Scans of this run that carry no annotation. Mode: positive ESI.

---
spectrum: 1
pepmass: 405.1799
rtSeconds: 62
peakList:
  105.033: 12
  143.105: 8
  181.052: 28
  182.057: 8
  199.064: 66
  200.069: 9
  217.074: 100
  227.059: 24
  235.084: 40
  237.080: 8
  245.070: 48
  246.074: 11
  263.081: 40
  315.112: 8

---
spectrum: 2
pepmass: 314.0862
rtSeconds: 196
peakList:
  105.034: 57
  106.038: 6
  107.061: 3
  112.021: 4
  114.067: 13
  124.022: 4
  126.011: 6
  142.004: 3
  149.060: 100
  150.063: 10
  167.027: 6
  208.067: 3
  213.068: 3
  245.045: 4

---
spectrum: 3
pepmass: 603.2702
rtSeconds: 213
peakList:
  181.050: 5
  227.059: 23
  228.063: 3
  245.070: 43
  246.074: 5
  263.080: 72
  264.084: 7
  281.091: 5
  415.164: 100
  416.168: 22
  417.169: 4
  433.175: 6

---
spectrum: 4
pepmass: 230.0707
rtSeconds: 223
peakList:
  77.039: 7
  100.991: 6
  105.034: 100
  106.037: 6
  147.984: 5
  149.060: 39
  160.991: 34
  163.027: 5
  165.994: 6
  179.002: 37
  184.004: 7
  197.012: 35
  198.015: 4
  215.022: 38

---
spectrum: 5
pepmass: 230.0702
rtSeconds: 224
peakList:
  77.040: 4
  95.048: 5
  105.034: 100
  106.038: 7
  147.983: 4
  149.060: 60
  150.064: 5
  160.991: 20
  165.991: 5
  179.001: 24
  184.004: 7
  197.013: 33
  215.023: 28
  216.024: 4

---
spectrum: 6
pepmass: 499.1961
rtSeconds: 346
peakList:
  123.042: 5
  123.080: 3
  137.056: 3
  233.079: 12
  261.116: 3
  277.071: 10
  289.107: 19
  290.112: 3
  377.159: 3
  377.234: 4
  437.254: 3
  497.181: 17
  497.273: 4
  499.197: 100

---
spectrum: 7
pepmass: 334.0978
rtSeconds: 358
peakList:
  105.034: 57
  106.037: 4
  149.060: 100
  150.064: 9
  160.992: 10
  179.002: 11
  197.013: 14
  215.024: 14
  267.055: 2

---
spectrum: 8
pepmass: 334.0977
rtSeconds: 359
peakList:
  105.034: 56
  106.038: 5
  149.060: 100
  150.063: 9
  160.991: 10
  179.002: 11
  197.013: 13
  215.023: 13

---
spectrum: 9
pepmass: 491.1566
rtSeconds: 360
peakList:
  105.034: 65
  149.060: 98
  150.064: 11
  160.992: 10
  179.002: 12
  197.013: 13
  215.024: 14
  267.055: 12
  285.066: 11
  334.098: 100
  371.082: 22
  389.093: 12
  475.109: 49
  476.113: 15

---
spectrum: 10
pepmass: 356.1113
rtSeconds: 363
peakList:
  95.084: 3
  105.034: 80
  106.038: 3
  145.018: 4
  149.060: 100
  150.062: 5
  160.991: 10
  163.028: 3
  179.003: 13
  197.014: 18
  215.025: 14
  267.058: 6
  285.067: 10
  311.086: 4

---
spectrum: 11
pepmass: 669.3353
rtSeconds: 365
peakList:
  337.109: 6
  337.207: 4
  338.109: 3
  353.080: 6
  353.200: 4
  355.217: 30
  356.220: 6
  371.215: 5
  373.228: 100
  374.232: 21
  375.231: 2
  391.239: 32
  392.242: 8
  669.337: 19

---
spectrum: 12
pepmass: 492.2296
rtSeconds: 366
peakList:
  105.034: 65
  149.061: 100
  150.064: 9
  179.003: 13
  197.012: 13
  215.024: 18
  267.055: 13
  285.066: 11
  334.098: 91
  335.100: 10
  371.081: 20
  389.091: 9
  475.109: 50
  476.113: 12

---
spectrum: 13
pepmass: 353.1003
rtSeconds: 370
peakList:
  105.032: 12
  123.043: 6
  133.106: 8
  149.061: 18
  160.991: 5
  215.026: 6
  229.075: 7
  231.092: 5
  233.079: 100
  247.088: 7
  261.102: 5
  296.259: 6
  337.209: 7
  351.216: 6

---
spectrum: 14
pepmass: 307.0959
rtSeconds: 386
peakList:
  95.048: 5
  97.065: 6
  105.034: 100
  106.038: 5
  123.081: 6
  151.114: 7
  160.990: 5
  163.077: 38
  164.078: 5
  165.091: 69
  166.093: 9
  175.028: 6
  179.104: 6
  193.121: 9

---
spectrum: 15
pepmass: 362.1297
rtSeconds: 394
peakList:
  105.034: 100
  106.037: 7
  160.993: 6
  163.076: 72
  164.080: 8
  179.004: 4
  197.013: 7
  215.025: 7

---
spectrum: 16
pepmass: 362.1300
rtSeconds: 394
peakList:
  77.040: 2
  105.034: 100
  106.038: 9
  160.993: 4
  163.076: 65
  164.081: 7
  179.002: 3
  197.013: 5
  215.023: 7

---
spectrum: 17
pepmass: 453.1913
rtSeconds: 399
peakList:
  93.072: 3
  105.035: 11
  123.084: 4
  163.075: 9
  209.080: 3
  233.075: 3
  331.156: 11
  450.297: 9
  453.192: 100

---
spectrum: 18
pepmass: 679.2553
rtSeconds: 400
peakList:
  163.075: 3
  335.221: 4
  337.107: 53
  337.206: 5
  338.110: 12
  339.114: 2
  355.221: 3
  365.138: 100
  366.143: 26
  367.142: 3

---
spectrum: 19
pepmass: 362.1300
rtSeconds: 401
peakList:
  105.034: 100
  106.038: 7
  160.992: 8
  163.076: 70
  164.079: 8
  179.003: 8
  197.013: 10
  215.024: 11

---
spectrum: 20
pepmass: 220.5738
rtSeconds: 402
peakList:
  77.040: 15
  105.034: 100
  106.038: 5
  147.983: 5
  160.992: 52
  163.075: 5
  165.994: 19
  179.003: 71
  184.006: 11
  197.014: 74
  198.020: 8
  202.015: 8
  215.024: 73
  216.026: 8

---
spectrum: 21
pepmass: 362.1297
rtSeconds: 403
peakList:
  105.034: 100
  106.038: 7
  160.992: 8
  163.076: 67
  164.080: 7
  179.003: 9
  197.013: 11
  215.024: 10

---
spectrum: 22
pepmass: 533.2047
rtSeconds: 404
peakList:
  105.034: 89
  163.076: 100
  164.080: 13
  179.003: 9
  197.013: 11
  215.024: 12
  301.111: 22
  362.130: 44
  381.104: 23
  399.114: 53
  400.118: 13
  503.141: 87
  504.144: 27
  521.151: 23

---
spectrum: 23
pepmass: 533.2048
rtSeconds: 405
peakList:
  105.034: 85
  163.076: 100
  164.080: 12
  215.024: 11
  301.111: 24
  319.051: 9
  362.129: 46
  381.104: 23
  399.114: 54
  400.118: 12
  503.141: 90
  504.145: 28
  521.152: 28
  522.155: 10

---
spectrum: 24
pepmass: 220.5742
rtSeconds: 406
peakList:
  77.039: 13
  105.034: 100
  106.037: 8
  147.984: 8
  160.992: 55
  165.995: 9
  179.003: 41
  180.007: 5
  184.007: 19
  194.975: 4
  197.013: 76
  202.014: 5
  215.024: 56
  216.031: 5

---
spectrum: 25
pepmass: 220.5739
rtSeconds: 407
peakList:
  77.039: 14
  95.050: 7
  105.034: 100
  106.035: 9
  117.000: 3
  147.984: 12
  160.992: 46
  163.075: 3
  165.996: 9
  179.003: 57
  184.005: 14
  197.013: 54
  215.024: 51
  216.022: 3

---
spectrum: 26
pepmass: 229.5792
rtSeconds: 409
peakList:
  77.039: 14
  95.051: 5
  105.035: 100
  106.038: 6
  147.982: 14
  160.991: 43
  163.076: 6
  165.995: 14
  179.003: 51
  184.007: 19
  197.012: 67
  198.016: 11
  202.017: 7
  215.025: 83

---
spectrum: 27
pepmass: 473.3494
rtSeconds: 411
peakList:
  86.097: 1
  89.060: 1
  97.064: 1
  105.034: 1
  123.043: 1
  132.102: 3
  135.085: 1
  163.075: 3
  175.029: 1
  197.014: 1
  207.055: 1
  403.204: 1
  471.330: 12
  473.348: 100

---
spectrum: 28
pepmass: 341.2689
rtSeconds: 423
peakList:
  95.049: 1
  105.035: 30
  106.038: 1
  123.043: 1
  123.081: 1
  137.058: 1
  158.996: 1
  163.076: 22
  209.082: 2
  277.096: 1
  341.268: 100

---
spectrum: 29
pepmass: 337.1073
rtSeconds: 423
peakList:
  89.059: 28
  98.977: 16
  123.081: 24
  135.117: 20
  151.096: 21
  189.047: 20
  209.079: 17
  335.188: 36
  337.104: 100

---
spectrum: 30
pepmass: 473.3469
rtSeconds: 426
peakList:
  89.061: 1
  123.042: 1
  133.087: 2
  137.058: 1
  177.111: 1
  189.044: 1
  233.072: 1
  251.083: 1
  333.192: 1
  471.328: 1
  473.349: 100

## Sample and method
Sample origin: Homo sapiens
Acquired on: maXis
Study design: Preterm infants born to mothers with or without a history of asthma were followed in the NICU. Stool (FS) and breast milk feed (BMS) samples were profiled by untargeted LC-MS/MS to compare metabolomes between maternal asthma and control groups over the first weeks of life.
Clinical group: preterm infant
Method: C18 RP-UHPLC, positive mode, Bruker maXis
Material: milk feed
Title: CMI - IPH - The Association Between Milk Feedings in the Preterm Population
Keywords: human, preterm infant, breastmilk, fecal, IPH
